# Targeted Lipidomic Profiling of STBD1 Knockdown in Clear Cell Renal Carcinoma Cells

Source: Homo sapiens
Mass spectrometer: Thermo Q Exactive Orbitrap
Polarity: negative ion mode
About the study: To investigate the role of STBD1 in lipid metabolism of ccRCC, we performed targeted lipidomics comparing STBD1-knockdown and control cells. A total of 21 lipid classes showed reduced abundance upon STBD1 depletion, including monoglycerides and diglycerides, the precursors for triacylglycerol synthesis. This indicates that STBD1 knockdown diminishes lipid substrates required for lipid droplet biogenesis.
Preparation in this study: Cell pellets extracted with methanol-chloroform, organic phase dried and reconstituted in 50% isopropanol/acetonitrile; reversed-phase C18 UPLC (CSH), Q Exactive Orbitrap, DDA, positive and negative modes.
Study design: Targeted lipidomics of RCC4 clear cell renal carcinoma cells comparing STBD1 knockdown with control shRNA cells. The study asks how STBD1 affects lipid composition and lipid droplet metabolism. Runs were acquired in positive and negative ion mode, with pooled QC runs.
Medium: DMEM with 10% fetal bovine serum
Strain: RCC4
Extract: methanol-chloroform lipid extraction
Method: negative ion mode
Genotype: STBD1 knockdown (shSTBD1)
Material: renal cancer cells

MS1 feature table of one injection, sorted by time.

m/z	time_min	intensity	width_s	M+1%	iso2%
516.8268	17.97	1.6e4	43	-	-
209.0817	17.97	1.4e4	143	-	-
277.1446	17.97	1.4e4	115	-	-
267.1604	17.97	1.3e4	36	-	-
343.2493	18.00	1.3e4	159	-	-
443.3014	18.00	1.3e4	133	-	-
253.1809	18.05	1.3e4	231	-	-
291.1605	18.05	1.2e4	21	-	-
219.8784	18.08	1.4e4	70	-	-
436.8599	18.08	1.3e4	32	-	-
257.8192	18.10	8.9e4	114	-	-
359.8762	18.13	1.7e4	142	-	-
271.9214	18.13	1.2e4	14	-	-
742.7162	18.13	1.2e4	47	-	-
752.7450	18.16	1.5e4	62	-	-
255.1239	18.16	1.4e4	111	-	-
311.1691	18.18	1.2e4	107	-	-
327.2544	18.21	1.5e4	52	-	-
356.8461	18.24	4.2e4	215	-	-
630.7927	18.24	1.4e4	89	-	-
656.6685	18.29	1.5e4	30	-	-
325.1846	18.31	1.4e4	151	-	-
278.8298	18.34	6.1e4	166	-	-
266.1515	18.34	1.6e4	147	-	-
279.1636	18.34	1.5e4	158	-	-
342.2370	18.34	1.4e4	95	-	-
206.8505	18.34	1.2e4	35	-	-
272.7952	18.37	1.4e4	51	-	-
276.8329	18.39	4.2e4	175	-	-
497.1386	18.39	1.3e4	219	-	-
288.8588	18.42	7.2e4	215	-	-
220.8709	18.42	2.3e4	70	-	-
565.7730	18.42	1.2e4	8	-	-
344.8204	18.45	2.0e4	159	-	-
412.8080	18.47	2.8e4	177	-	-
344.8856	18.50	4.5e4	148	-	-
280.8269	18.50	2.9e4	169	-	-
351.1348	18.50	2.6e4	144	-	-
209.8495	18.50	1.7e4	49	-	-
520.6935	18.50	1.2e4	79	-	-
268.8011	18.53	6.2e4	156	-	-
266.8042	18.53	3.6e4	114	-	-
373.8364	18.53	1.7e4	152	-	-
241.7578	18.53	1.7e4	87	-	-
297.8171	18.53	1.5e4	68	-	-
415.8368	18.53	1.4e4	115	-	-
522.6906	18.53	1.3e4	55	-	-
265.1481	18.55	1.3e5	233	-	-
495.1090	18.55	3.9e4	152	-	-
270.7982	18.55	3.8e4	134	-	-
326.7598	18.55	1.6e4	93	-	-
336.7887	18.55	1.5e4	134	-	-
353.7788	18.55	1.2e4	38	-	-
492.1093	18.58	1.6e5	161	-	-
243.7550	18.58	1.5e4	76	-	-
207.1023	18.58	1.3e4	27	-	-
312.8848	18.58	1.3e4	17	-	-
452.7062	18.58	1.2e4	79	-	-
208.8448	18.58	1.2e4	51	-	-
462.7349	18.60	2.0e4	155	-	-
464.7318	18.60	1.7e4	119	-	-
340.2366	18.60	1.6e4	14	-	-
431.7952	18.60	1.3e4	47	-	-
299.1866	18.60	1.3e4	151	-	-
281.1760	18.60	1.3e4	46	-	-
414.8050	18.63	3.2e4	166	-	-
588.6809	18.63	1.8e4	137	-	-
530.7222	18.66	2.7e4	150	-	-
416.8020	18.66	1.9e4	177	-	-
346.8823	18.68	4.1e4	155	-	-
346.8174	18.68	2.5e4	145	-	-
313.2022	18.68	1.6e4	106	-	-
208.0976	18.68	1.5e4	140	-	-
335.0516	18.68	1.2e4	33	-	-
494.1062	18.71	1.4e5	163	-	-
472.7636	18.71	3.2e4	169	-	-
201.8017	18.71	2.8e4	62	-	-
348.8793	18.71	2.2e4	28	-	-
329.1527	18.71	1.8e4	60	-	-
419.1225	18.71	1.5e4	55	-	-
285.2437	18.71	1.2e4	47	-	-
496.1029	18.74	5.8e4	150	-	-
474.7606	18.74	2.3e4	174	-	-
371.8394	18.74	1.8e4	180	-	-
328.7570	18.74	1.5e4	84	-	-
436.8599	18.74	1.2e4	11	-	-
323.1068	18.76	1.6e4	133	-	-
406.7733	18.76	1.4e4	103	-	-
454.7031	18.76	1.3e4	55	-	-
277.1446	18.76	1.2e4	73	-	-
380.2717	18.76	1.2e4	27	-	-
295.8202	18.79	2.7e4	144	-	-
267.1604	18.79	1.8e4	14	-	-
502.6330	18.79	1.5e4	44	-	-
444.6743	18.79	1.2e4	52	-	-
483.8240	18.79	1.2e4	17	-	-
317.9658	18.82	1.2e4	89	-	-
493.1120	18.84	4.9e4	152	-	-
658.6656	18.84	1.3e4	36	-	-
250.1447	18.84	1.2e4	49	-	-
